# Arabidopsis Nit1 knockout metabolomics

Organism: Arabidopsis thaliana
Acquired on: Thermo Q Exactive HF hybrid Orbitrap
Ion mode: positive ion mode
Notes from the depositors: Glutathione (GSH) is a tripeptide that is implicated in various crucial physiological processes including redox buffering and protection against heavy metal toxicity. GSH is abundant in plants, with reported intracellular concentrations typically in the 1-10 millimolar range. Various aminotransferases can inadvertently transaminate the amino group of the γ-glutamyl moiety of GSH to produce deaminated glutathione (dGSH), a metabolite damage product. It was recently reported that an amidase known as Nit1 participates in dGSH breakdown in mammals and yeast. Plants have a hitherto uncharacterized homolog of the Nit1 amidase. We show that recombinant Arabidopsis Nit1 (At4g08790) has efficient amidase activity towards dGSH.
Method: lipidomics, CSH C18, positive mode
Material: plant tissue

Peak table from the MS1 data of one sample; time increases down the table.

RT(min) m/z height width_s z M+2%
11.37 898.839 2.4e6 4 1 -
11.37 858.808 2.0e6 4 1 22
11.37 903.794 5.5e5 4 1 31
11.37 863.763 5.1e5 4 - -
11.38 900.846 7.6e5 4 1 -
11.40 163.133 2.0e6 97 - -
11.41 910.839 2.8e6 4 1 25
11.41 915.795 8.0e5 4 1 22
11.42 131.163 2.7e6 10 - -
11.43 784.550 4.2e6 5 1 12
11.43 392.779 3.4e6 5 2 -
11.43 545.509 2.0e6 4 1 12
11.43 846.808 1.9e6 3 1 19
11.43 851.763 8.5e5 3 1 -
11.44 141.001 4.1e6 13 - -
11.44 214.102 1.4e6 24 - -
11.46 217.089 1.2e6 140 - -
11.47 214.106 6.3e5 22 - -
11.49 981.842 5.0e6 5 1 28
11.49 681.635 2.1e6 4 1 17
11.49 425.802 1.1e6 5 2 -
11.49 698.661 6.9e5 4 1 23
11.49 997.816 6.7e5 5 1 39
11.53 367.268 1.2e6 98 - -
11.53 414.270 8.1e5 7 - -
11.53 880.835 6.2e5 3 1 -
11.53 958.881 6.2e5 5 - -
11.54 545.509 1.5e6 3 1 12
11.54 216.923 9.2e5 54 - -
11.54 323.197 7.0e5 7 - -
11.56 232.120 1.4e6 137 - -
11.57 141.001 4.0e6 2 - -
11.57 404.779 8.2e5 5 2 -
11.58 397.384 7.3e5 4 - -
11.60 150.027 4.1e6 3 1 -
11.61 912.855 5.2e5 4 1 -
11.62 886.839 2.9e6 4 1 25
11.62 848.823 1.6e6 4 1 23
11.62 1059.001 1.1e6 5 1 42
11.62 808.550 9.5e5 6 1 17
11.63 1034.926 5.7e5 3 - -
11.64 1016.918 1.2e6 4 1 -
11.64 984.896 5.2e5 3 - -
11.64 369.218 1.3e6 4 - -
11.64 732.662 8.5e5 6 - -
11.64 367.337 6.0e5 5 - -
11.64 187.148 5.1e5 5 - -
11.66 371.305 1.1e6 2 - -
11.66 447.348 6.5e5 5 - -
11.67 287.274 2.6e6 4 1 -
11.67 301.289 1.7e6 4 - -
11.67 367.402 1.5e6 2 - -
11.67 163.148 1.4e6 5 - -
11.67 179.180 9.1e5 5 - -
11.67 299.274 8.1e5 4 - -
11.67 159.117 7.6e5 3 - -
11.67 165.164 6.9e5 4 - -
11.67 135.117 4.9e6 4 1 -
11.67 181.171 4.6e6 4 2 -
11.67 257.227 3.9e6 4 1 -
11.67 203.180 3.7e6 4 1 -
11.67 149.133 3.6e6 4 1 -
11.67 707.672 3.6e6 4 1 -
11.67 219.211 3.2e6 4 1 -
11.67 386.378 3.2e6 3 1 -
11.67 189.164 2.9e6 4 - -
11.67 259.243 2.8e6 4 1 -
11.67 181.176 2.7e6 5 2 -
11.67 229.195 2.7e6 4 1 -
11.67 205.195 2.6e6 4 - -
11.67 181.422 2.5e6 4 - -
11.67 233.227 2.4e6 4 1 -
11.67 273.258 2.1e6 4 1 -
11.67 217.195 2.1e6 4 - -
11.67 313.289 2.0e6 4 - -
11.67 133.101 1.9e6 4 - -
11.67 285.258 1.9e6 4 1 -
11.67 247.242 1.9e6 4 - -
11.67 378.175 1.7e6 3 - -
11.67 201.164 1.6e6 4 - -
11.67 181.427 1.5e6 4 - -
11.67 271.242 1.1e6 2 - -
11.67 737.697 1.1e6 3 - -
11.67 261.258 8.4e5 4 - -
11.68 215.180 1.7e6 4 - -
11.68 745.628 1.6e6 6 1 -
11.68 241.195 8.6e5 4 - -
11.68 145.101 8.0e5 3 - -
11.68 131.086 7.4e5 4 - -
11.69 193.195 1.0e6 5 - -
11.69 245.227 9.7e5 5 - -
11.71 214.100 1.1e6 9 - -
11.71 812.581 1.1e6 3 1 -
11.71 751.708 7.1e5 5 - -
11.71 413.802 6.2e5 4 2 -
11.71 912.855 5.9e5 3 1 -
11.71 752.725 5.6e5 7 - -
11.72 141.001 4.2e6 14 - -
11.72 406.794 6.3e5 3 2 -
11.72 304.210 6.2e5 3 - -
11.73 926.871 3.2e6 3 1 25
11.73 886.839 3.0e6 3 1 21
11.73 952.886 1.2e6 4 1 -
11.76 214.102 1.5e6 13 - -
11.77 983.858 4.8e6 3 1 31
11.77 681.635 2.8e6 4 1 15
11.77 698.661 1.3e6 3 1 -
11.77 226.952 6.9e5 13 - -
11.77 216.923 6.5e5 14 - -
11.77 1005.915 6.2e5 3 1 -
11.78 999.831 5.1e5 3 1 44
11.78 784.550 2.1e6 4 1 16
11.78 392.779 1.8e6 3 2 -
11.78 545.509 1.1e6 4 1 -
11.80 874.839 9.4e5 4 1 -
11.80 619.619 6.0e5 4 - -
11.81 919.826 7.2e5 3 1 -
11.82 302.145 1.8e6 21 - -
11.83 908.866 1.3e6 3 1 24
11.84 150.027 4.6e6 8 - -
11.84 413.267 2.8e6 14 1 -
11.84 966.902 1.2e6 3 1 24
11.84 317.115 5.4e5 12 1 -
11.85 214.102 1.5e6 15 - -
11.88 874.839 9.2e5 3 1 -
11.88 448.841 5.1e5 2 2 -
11.88 1049.904 1.7e6 3 1 37
11.89 749.697 8.6e5 3 1 20
11.89 420.810 5.3e5 3 - -
11.89 766.724 4.8e5 3 - -
11.90 824.823 6.9e5 3 1 -
11.90 840.613 5.1e5 3 1 -
11.91 980.781 4.9e5 2 2 -
11.93 1127.064 2.2e6 3 1 42
11.94 406.794 5.5e5 3 2 -
11.95 392.779 9.9e5 4 2 -
11.95 784.550 9.2e5 4 1 -
11.95 144.175 7.9e5 18 - -
11.95 812.581 7.8e5 3 1 -
11.95 129.102 6.1e5 24 - -
11.95 752.729 5.5e5 3 1 -
11.96 369.352 1.5e6 4 1 -
11.96 914.871 4.7e6 3 1 -
11.96 980.918 3.9e6 3 1 36
11.96 959.857 2.2e6 2 1 24
11.96 698.662 1.1e6 3 1 18
11.96 864.855 8.0e5 3 1 -
11.96 613.572 7.4e5 3 1 -
11.97 681.635 2.7e6 3 1 18
11.97 619.619 1.3e6 2 1 -
11.97 921.840 6.9e5 3 1 -
11.98 1017.790 6.8e5 2 2 -
11.98 1006.889 1.0e6 2 - -
12.00 988.306 5.7e5 2 2 -
12.01 868.645 1.6e6 2 1 -
12.01 434.826 1.3e6 2 2 -
12.01 447.834 7.2e5 3 2 -
12.01 545.509 6.8e5 3 1 -
12.01 894.660 6.2e5 3 1 -
12.01 994.934 1.7e6 3 1 30
12.01 749.697 1.2e6 3 1 22
12.01 760.829 5.6e5 2 - -
12.01 1020.950 5.2e5 2 1 -
12.02 1051.920 1.2e6 3 1 44
12.02 1054.299 9.8e5 2 2 -
12.02 766.724 5.5e5 2 1 -
12.03 1024.816 7.0e5 2 2 -
12.04 214.080 2.2e6 53 - -
12.04 279.146 8.5e5 13 - -
12.04 902.870 6.5e5 3 1 -
12.06 1091.309 1.9e6 2 2 -
12.06 279.153 1.5e6 6 - -
12.06 1061.826 8.1e5 2 2 -
12.06 397.384 7.3e5 2 1 -
12.07 980.938 9.7e5 2 1 -
12.07 339.305 6.2e5 2 - -
12.08 1128.319 2.9e6 1 - -
12.08 896.675 2.6e6 3 1 23
12.08 448.841 2.1e6 2 2 -
12.08 1099.335 1.5e6 2 2 -
12.08 1113.012 1.2e6 2 1 -
12.08 429.374 7.6e5 2 - -
12.08 918.901 7.2e5 3 1 -
12.08 1195.125 7.1e5 2 1 -
12.08 1008.950 7.0e5 3 1 42
12.08 681.635 6.2e5 3 - -
12.08 982.934 5.1e6 3 1 -
12.08 613.572 1.4e6 3 1 15
12.08 947.857 9.3e5 2 1 -
12.08 1101.333 6.9e5 2 - -
12.09 892.886 3.1e6 3 1 29
12.09 214.101 1.2e6 7 - -
12.09 619.619 6.0e5 3 1 -
12.10 434.826 7.5e5 3 - -
12.11 1165.327 2.6e6 2 2 -
12.11 1136.343 1.6e6 2 2 -
12.11 868.645 8.7e5 2 1 -
12.11 1048.980 1.4e6 2 1 -
12.11 451.358 7.2e5 2 1 -
12.11 130.161 7.1e5 30 - -
12.12 445.368 2.1e6 5 1 -
12.12 1173.852 2.1e6 1 2 -
12.12 749.697 1.0e6 2 1 -
12.12 909.902 8.2e5 3 1 -
12.13 535.431 1.9e6 3 1 11
12.13 543.493 1.4e6 4 1 -
12.13 930.902 7.3e5 3 1 -
12.13 687.682 6.7e5 2 - -
12.13 932.913 5.6e5 2 - -
12.13 956.917 5.2e5 2 1 -
12.14 462.857 1.1e6 3 2 -
12.14 924.707 1.1e6 2 1 -
12.14 1115.027 6.8e5 2 1 -
12.15 896.676 1.2e6 2 1 14
12.15 448.841 1.1e6 3 - -
12.16 1008.970 7.8e5 2 1 -
12.16 996.949 2.5e6 2 1 30
12.16 975.888 5.8e5 2 1 -
12.17 1010.965 3.7e6 3 1 34
12.17 613.572 1.6e6 2 1 6
12.17 920.917 9.1e5 2 1 21
12.17 681.635 5.7e5 7 - -
12.17 446.372 5.6e5 4 - -
12.18 397.384 8.2e5 3 1 -
12.19 214.101 1.3e6 13 - -
12.19 937.933 6.8e5 2 1 24
12.19 1050.996 2.4e6 2 1 35
12.19 960.949 1.9e6 2 1 -
12.19 545.510 6.0e5 3 1 -
12.20 984.949 5.0e5 2 - -
12.21 131.163 3.6e6 11 - -
12.22 1024.980 5.9e5 2 1 -
12.22 1037.002 5.9e5 2 1 -
12.23 1065.012 1.1e6 2 1 -
12.23 613.572 9.9e5 2 1 -
12.23 1038.996 2.1e6 2 1 35
12.23 1020.992 8.9e5 2 1 -
12.25 1079.027 6.5e5 2 1 -
12.26 149.017 9.0e5 12 - -
12.26 397.384 6.8e5 2 - -
12.27 850.620 7.0e5 2 1 -
12.27 149.017 5.4e5 12 - -
12.28 141.001 4.5e6 30 1 6
12.29 1067.027 1.8e6 2 1 36
12.29 1049.022 1.3e6 2 1 -
12.29 1026.996 1.3e6 2 1 43
12.30 1107.058 7.1e5 2 1 -
12.31 367.337 2.1e6 2 1 -
12.31 492.406 1.6e6 37 - -
12.31 1042.991 6.7e5 2 - -
12.31 419.316 5.2e5 5 - -
12.32 1055.027 5.9e5 2 1 -
12.33 1077.054 1.5e6 2 1 30
12.34 1095.058 3.5e6 2 1 34
12.34 130.162 7.2e5 5 - -
12.34 681.635 7.2e5 5 1 -
12.34 131.163 4.2e6 9 - -
12.34 543.493 6.1e5 3 1 -
12.34 1135.090 5.7e5 2 - -
12.36 659.635 4.2e6 2 1 12
12.36 1049.962 4.0e6 3 1 32
12.36 1115.085 2.4e6 2 1 54
12.36 1130.104 7.4e5 2 - -
12.36 1129.101 5.8e5 2 - -
12.36 243.211 5.1e5 2 - -
12.36 1105.084 5.0e5 3 1 -
12.37 1083.058 7.4e5 2 1 -
12.38 1123.090 2.4e6 2 1 34
12.38 1163.121 1.2e6 2 1 -
12.39 141.001 4.7e6 8 - -
12.41 214.109 6.2e5 16 - -
12.41 212.075 4.8e5 64 - -
12.41 1151.121 2.1e6 2 1 46
12.41 159.031 1.0e6 67 - -
12.42 1192.156 9.5e5 2 - -
12.42 1191.151 6.9e5 2 - -
12.44 214.074 7.0e5 63 - -
12.44 131.163 4.5e6 7 - -
12.45 214.102 1.9e6 34 - -
12.45 130.162 7.9e5 2 - -
12.46 1179.152 7.2e5 2 1 45
12.47 209.081 4.3e6 4 - -
12.47 380.280 2.6e6 39 1 -
12.47 211.194 1.9e6 33 1 28
12.47 159.011 1.7e6 55 - -
12.47 167.034 1.4e6 18 1 -
12.47 225.210 1.3e6 32 - -
12.47 352.249 1.1e6 33 - -
12.47 338.342 7.9e5 41 1 -
12.47 532.440 7.6e5 13 - -
12.47 121.029 7.3e5 42 - -
12.47 265.144 5.6e5 24 - -
12.47 663.455 5.3e5 2 - -
12.47 493.409 5.0e5 9 - -
12.47 283.275 4.9e5 31 1 -
12.51 191.071 3.3e6 4 - -
12.51 279.142 1.0e6 51 - -
12.51 151.028 5.7e5 29 - -
12.52 214.034 4.8e5 16 - -
12.53 141.001 4.5e6 32 - -
12.57 149.017 6.2e5 10 - -
12.59 219.048 9.2e5 67 - -
12.59 149.018 6.8e5 10 - -
12.62 149.031 5.2e5 11 - -
12.64 338.233 6.4e5 36 - -
12.65 131.163 4.5e6 2 1 -
12.65 132.139 1.0e6 48 - -
12.66 323.197 1.1e6 25 1 -
12.68 131.163 4.6e6 3 1 -
12.68 144.175 1.1e6 42 - -
12.68 206.894 4.9e5 4 - -
12.69 413.267 3.8e6 7 1 5
12.69 216.923 3.1e6 3 - -
12.69 156.113 2.2e6 8 1 -
12.69 218.920 1.2e6 3 - -
12.69 129.102 8.3e5 19 - -
12.69 410.857 5.3e5 2 - -
12.70 247.167 3.6e6 3 1 -
12.70 317.116 3.1e6 2 1 7
12.70 362.927 2.9e6 2 - -
12.70 236.072 2.6e6 25 1 -
12.70 430.915 2.6e6 2 - -
12.70 352.898 1.6e6 2 - -
12.70 498.902 1.5e6 2 - -
12.70 294.940 1.4e6 2 - -
12.70 420.886 1.3e6 2 - -
12.70 488.873 1.3e6 2 - -
12.70 158.964 1.2e6 3 - -
12.70 429.241 1.0e6 2 1 -
12.70 252.046 9.5e5 7 - -
12.70 566.890 9.5e5 2 - -
12.70 556.861 7.9e5 2 - -
12.70 692.836 7.0e5 2 - -
12.70 624.849 5.6e5 2 - -
12.70 178.095 5.4e5 3 - -
12.70 284.911 5.1e5 2 - -
12.70 258.098 1.7e6 4 - -
12.71 300.145 3.1e6 4 - -
12.71 242.121 2.4e6 3 1 -
12.71 187.058 1.7e6 3 1 8
12.71 200.074 1.1e6 5 - -
12.71 420.969 6.5e5 3 - -
12.72 128.954 1.9e6 1 - -
12.72 284.994 1.3e6 2 - -
12.72 146.165 6.9e5 2 - -
12.73 198.957 1.2e6 2 - -
12.73 164.921 9.4e5 3 - -
12.73 324.218 2.8e6 7 - -
12.73 264.929 7.3e5 3 - -
12.74 258.150 5.7e5 8 - -
12.75 226.952 4.6e6 6 - -
12.75 362.927 1.3e6 4 - -
12.75 294.940 6.4e5 5 - -
12.76 420.886 6.0e5 5 - -
12.76 352.898 5.8e5 5 - -
12.79 164.921 1.1e6 5 - -
